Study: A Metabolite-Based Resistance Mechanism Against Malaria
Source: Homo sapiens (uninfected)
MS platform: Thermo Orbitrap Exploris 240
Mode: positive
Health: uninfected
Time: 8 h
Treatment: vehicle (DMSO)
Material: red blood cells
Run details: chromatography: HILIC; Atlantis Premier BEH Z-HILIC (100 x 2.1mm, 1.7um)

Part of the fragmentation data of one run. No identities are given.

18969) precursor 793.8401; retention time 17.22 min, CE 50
- 84.5544 (61),
- 92.9409 (65),
- 173.2165 (69),
- 209.7088 (68),
- 228.4210 (100)

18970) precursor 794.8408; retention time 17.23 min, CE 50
- 110.0723 (100),
- 111.9933 (88),
- 207.9507 (74),
- 246.8909 (79),
- 355.6826 (92)

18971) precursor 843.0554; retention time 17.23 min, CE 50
- 654.3705 (56),
- 767.4463 (100)

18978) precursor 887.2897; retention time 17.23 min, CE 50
- 110.0719 (100),
- 120.0805 (30),
- 148.9979 (18),
- 422.1075 (17),
- 460.0715 (18),
- 732.3853 (25)

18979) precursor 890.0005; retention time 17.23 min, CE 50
- 400.1640 (27),
- 417.2172 (23),
- 441.1926 (27),
- 467.1817 (31),
- 497.2150 (32),
- 513.2582 (30),
- 524.2482 (30),
- 553.3102 (42),
- 606.3421 (26),
- 654.3613 (75),
- 656.3599 (25),
- 708.9075 (23),
- 749.4520 (26),
- 767.4469 (100),
- 768.4500 (34),
- 772.4221 (37),
- 820.4727 (34),
- 867.5121 (25)

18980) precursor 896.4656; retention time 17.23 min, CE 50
- 803.4686 (80),
- 820.4639 (100),
- 866.4996 (95)

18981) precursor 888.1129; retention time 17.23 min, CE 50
- 110.0708 (100),
- 120.0807 (25),
- 129.1024 (30),
- 437.0190 (19)

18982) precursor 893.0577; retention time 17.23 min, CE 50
- 467.1894 (42),
- 654.3580 (69),
- 680.7270 (37),
- 767.4434 (100)

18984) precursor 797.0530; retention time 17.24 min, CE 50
- 412.2217 (20),
- 467.1873 (34),
- 484.2833 (22),
- 553.3112 (51),
- 554.3067 (25),
- 607.3568 (25),
- 636.8465 (30),
- 637.3303 (34),
- 654.3587 (94),
- 655.3588 (38),
- 656.3633 (29),
- 693.3834 (38),
- 749.4407 (29),
- 750.4293 (26),
- 767.4411 (100),
- 768.4313 (31),
- 772.4223 (28),
- 777.4199 (22)

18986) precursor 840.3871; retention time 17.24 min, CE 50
- 553.3071 (76),
- 617.4903 (63),
- 645.6100 (59),
- 654.3578 (92),
- 767.4417 (100),
- 838.6403 (68)

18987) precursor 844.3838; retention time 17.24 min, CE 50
- 654.3594 (71),
- 750.1860 (47),
- 767.4385 (100)

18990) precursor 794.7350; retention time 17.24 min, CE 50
- 84.0808 (93),
- 86.0043 (60),
- 110.0709 (100),
- 136.8725 (65),
- 441.6566 (66)

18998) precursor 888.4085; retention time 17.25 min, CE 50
- 110.0713 (100),
- 120.0813 (27),
- 247.0754 (23),
- 536.5855 (28)

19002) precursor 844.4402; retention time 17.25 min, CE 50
- 767.4462 (100),
- 768.4350 (48)

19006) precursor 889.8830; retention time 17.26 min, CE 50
- 455.8832 (35),
- 487.9106 (37),
- 497.3192 (40),
- 524.2424 (48),
- 554.2719 (46),
- 578.3122 (42),
- 637.3441 (38),
- 654.3609 (100),
- 749.4439 (52),
- 767.4454 (88),
- 772.4443 (50),
- 820.4917 (60),
- 866.5148 (59),
- 886.6428 (61)

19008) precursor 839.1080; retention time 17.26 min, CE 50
- 88.9812 (17),
- 110.0711 (100),
- 120.0812 (23),
- 129.1027 (45),
- 237.1317 (18),
- 321.7313 (20),
- 467.9603 (18),
- 618.4817 (19)

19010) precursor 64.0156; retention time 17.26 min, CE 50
- 41.8861 (93),
- 55.2979 (90),
- 55.7682 (100)

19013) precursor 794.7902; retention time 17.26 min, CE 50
- 689.4467 (78),
- 792.5393 (100)

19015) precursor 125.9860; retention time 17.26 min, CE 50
- 42.1475 (77),
- 54.4214 (71),
- 84.9597 (89),
- 108.0445 (100)

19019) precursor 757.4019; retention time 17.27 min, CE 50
- 400.1618 (48),
- 428.1432 (50),
- 553.3174 (74),
- 637.3188 (63),
- 654.3575 (100),
- 702.6083 (49),
- 733.4172 (58),
- 750.4393 (72),
- 752.6912 (73),
- 755.1607 (68)

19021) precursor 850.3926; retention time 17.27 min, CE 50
- 654.3631 (100)

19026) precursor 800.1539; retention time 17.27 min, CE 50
- 654.3564 (100),
- 768.6458 (73)

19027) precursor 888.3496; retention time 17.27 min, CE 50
- 99.8522 (24),
- 110.0713 (100),
- 120.0808 (46),
- 129.1026 (55)

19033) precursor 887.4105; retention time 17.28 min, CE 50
- 110.0716 (100),
- 120.0805 (55),
- 125.9864 (35),
- 129.1031 (42),
- 345.1090 (36),
- 388.4549 (35),
- 439.1353 (31)

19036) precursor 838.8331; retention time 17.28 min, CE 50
- 91.0535 (30),
- 110.0716 (100),
- 120.0810 (52),
- 129.1020 (42),
- 185.1230 (26),
- 345.7906 (27),
- 348.2552 (27),
- 640.5608 (25)

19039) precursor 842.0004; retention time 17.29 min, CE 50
- 400.1619 (42),
- 412.2209 (28),
- 467.1859 (36),
- 524.2476 (32),
- 538.2258 (29),
- 546.2618 (25),
- 553.3113 (53),
- 554.2841 (37),
- 637.3335 (28),
- 654.3570 (100),
- 655.3661 (29),
- 749.4335 (33),
- 750.4280 (25),
- 767.4387 (92),
- 768.4421 (39),
- 772.4260 (29),
- 772.9275 (29),
- 820.4858 (25)

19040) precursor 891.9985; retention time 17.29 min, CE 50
- 437.5837 (43),
- 635.3075 (44),
- 654.3525 (55),
- 744.3215 (39),
- 767.4552 (100),
- 888.8284 (80)

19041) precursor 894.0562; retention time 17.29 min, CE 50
- 632.3519 (39),
- 654.3560 (65),
- 767.4450 (100)

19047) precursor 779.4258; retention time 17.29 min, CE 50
- 545.8248 (85),
- 568.7525 (100)

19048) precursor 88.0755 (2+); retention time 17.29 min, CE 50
- 43.0178 (26),
- 52.5741 (11),
- 70.0650 (70),
- 75.1897 (11),
- 78.5031 (11),
- 88.0755 (100),
- 124.0673 (12),
- 136.2668 (11)

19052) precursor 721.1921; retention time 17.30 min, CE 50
- 721.1431 (100),
- 918.9998 (69)

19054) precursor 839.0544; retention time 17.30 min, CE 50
- 99.9309 (26),
- 110.0715 (100),
- 290.7430 (25),
- 523.1965 (23)

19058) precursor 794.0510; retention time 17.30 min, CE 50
- 135.0289 (62),
- 216.3020 (61),
- 228.4259 (100),
- 254.9520 (63),
- 330.3141 (64),
- 367.5498 (60)

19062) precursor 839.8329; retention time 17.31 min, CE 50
- 110.0711 (100),
- 120.0799 (29),
- 129.1021 (34),
- 167.9265 (15)

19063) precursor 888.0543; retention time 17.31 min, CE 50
- 110.0712 (100),
- 120.0803 (36),
- 266.1525 (37),
- 834.8220 (35)

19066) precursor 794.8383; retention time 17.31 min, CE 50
- 153.1700 (100),
- 262.1912 (83),
- 336.9852 (86),
- 387.4474 (87),
- 622.7473 (88)

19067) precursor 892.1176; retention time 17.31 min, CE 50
- 567.3153 (55),
- 654.3579 (100),
- 768.4583 (80),
- 772.4139 (62)

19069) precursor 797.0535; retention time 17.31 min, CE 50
- 467.1884 (44),
- 538.2235 (39),
- 553.3042 (38),
- 554.3031 (24),
- 593.3301 (29),
- 621.3477 (27),
- 637.3214 (23),
- 654.3527 (100),
- 655.3639 (34),
- 693.3901 (25),
- 749.4495 (32),
- 750.4403 (23),
- 767.4452 (96),
- 768.4465 (23),
- 772.4253 (38),
- 772.9191 (35),
- 773.9117 (28),
- 785.4366 (25)

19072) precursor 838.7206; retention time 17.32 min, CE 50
- 110.0715 (100),
- 115.0876 (39),
- 129.1030 (61),
- 153.2011 (35),
- 362.9266 (41)

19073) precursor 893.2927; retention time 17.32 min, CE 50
- 519.1455 (63),
- 554.2922 (53),
- 593.3275 (68),
- 642.8234 (56),
- 654.3558 (83),
- 767.4451 (100),
- 887.1964 (66)

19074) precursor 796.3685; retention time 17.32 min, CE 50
- 654.3665 (90),
- 686.3267 (60),
- 767.4378 (100)

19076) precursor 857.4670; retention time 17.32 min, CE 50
- 722.0959 (84),
- 811.3500 (80),
- 815.4449 (100)

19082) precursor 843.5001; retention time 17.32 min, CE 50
- 654.3578 (96),
- 767.4484 (100)

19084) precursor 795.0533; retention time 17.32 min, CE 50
- 84.0802 (76),
- 110.0715 (100),
- 576.3434 (63)

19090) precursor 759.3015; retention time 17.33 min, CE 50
- 704.4132 (100)

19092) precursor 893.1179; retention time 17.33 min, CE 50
- 595.3036 (67),
- 654.3603 (100)

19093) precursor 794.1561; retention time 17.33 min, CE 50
- 112.0415 (86),
- 200.7831 (87),
- 201.9293 (84),
- 587.8071 (100),
- 587.9258 (90)

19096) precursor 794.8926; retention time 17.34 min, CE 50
- 406.1481 (78),
- 425.5510 (78),
- 450.6549 (71),
- 459.0529 (89),
- 466.1131 (81),
- 472.7097 (100),
- 481.2101 (79),
- 532.1864 (70),
- 569.0095 (87),
- 612.2343 (83),
- 626.0596 (82),
- 632.3298 (78),
- 660.6194 (79),
- 669.0535 (76),
- 723.6255 (88),
- 728.0977 (83)

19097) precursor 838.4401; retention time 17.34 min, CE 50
- 110.0713 (100),
- 128.9832 (31),
- 166.0631 (40),
- 231.5294 (40)

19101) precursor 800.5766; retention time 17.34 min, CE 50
- 416.9794 (89),
- 630.7637 (100)

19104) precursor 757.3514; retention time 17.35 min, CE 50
- 467.7410 (83),
- 479.2730 (76),
- 517.5577 (82),
- 553.3172 (84),
- 654.3688 (100)

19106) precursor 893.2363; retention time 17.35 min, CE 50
- 598.9445 (82),
- 767.4537 (91),
- 827.1758 (100)

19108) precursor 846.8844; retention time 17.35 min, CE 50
- 490.9501 (96),
- 665.8837 (100)

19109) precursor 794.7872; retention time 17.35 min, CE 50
- 84.0803 (86),
- 94.9773 (88),
- 121.8758 (96),
- 308.1669 (100),
- 348.1859 (79)

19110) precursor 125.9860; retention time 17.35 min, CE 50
- 49.1968 (53),
- 53.7772 (66),
- 53.8394 (51),
- 58.4804 (47),
- 61.1388 (60),
- 75.5588 (57),
- 80.0495 (51),
- 82.2291 (57),
- 108.0446 (100),
- 116.4481 (68)

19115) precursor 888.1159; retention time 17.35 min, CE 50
- 110.0714 (100),
- 120.0806 (46),
- 125.6977 (27),
- 129.1032 (34),
- 167.7055 (30)

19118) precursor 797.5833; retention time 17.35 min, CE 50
- 468.1961 (37),
- 476.2545 (42),
- 477.2489 (34),
- 524.2463 (38),
- 528.3038 (36),
- 530.2877 (31),
- 538.2250 (46),
- 553.3109 (44),
- 593.3439 (41),
- 646.1157 (52),
- 654.3611 (94),
- 655.3690 (39),
- 694.3859 (38),
- 706.3961 (32),
- 762.4152 (44),
- 767.4493 (100),
- 768.4456 (61),
- 791.4085 (47)

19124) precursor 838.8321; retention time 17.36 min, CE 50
- 110.0715 (100),
- 120.0805 (57),
- 129.1022 (48),
- 134.8665 (33),
- 145.8818 (35)

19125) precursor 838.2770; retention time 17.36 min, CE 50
- 110.0713 (100),
- 120.0807 (58),
- 180.9425 (43),
- 228.8925 (40),
- 336.9313 (40),
- 682.0289 (40),
- 684.2029 (44),
- 729.0428 (46)

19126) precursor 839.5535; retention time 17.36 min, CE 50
- 94.3682 (19),
- 94.4361 (25),
- 97.7187 (19),
- 110.0711 (100),
- 120.0810 (50),
- 123.3626 (20),
- 129.1028 (41),
- 155.5438 (26),
- 169.4448 (20),
- 226.7024 (22),
- 228.4397 (25)
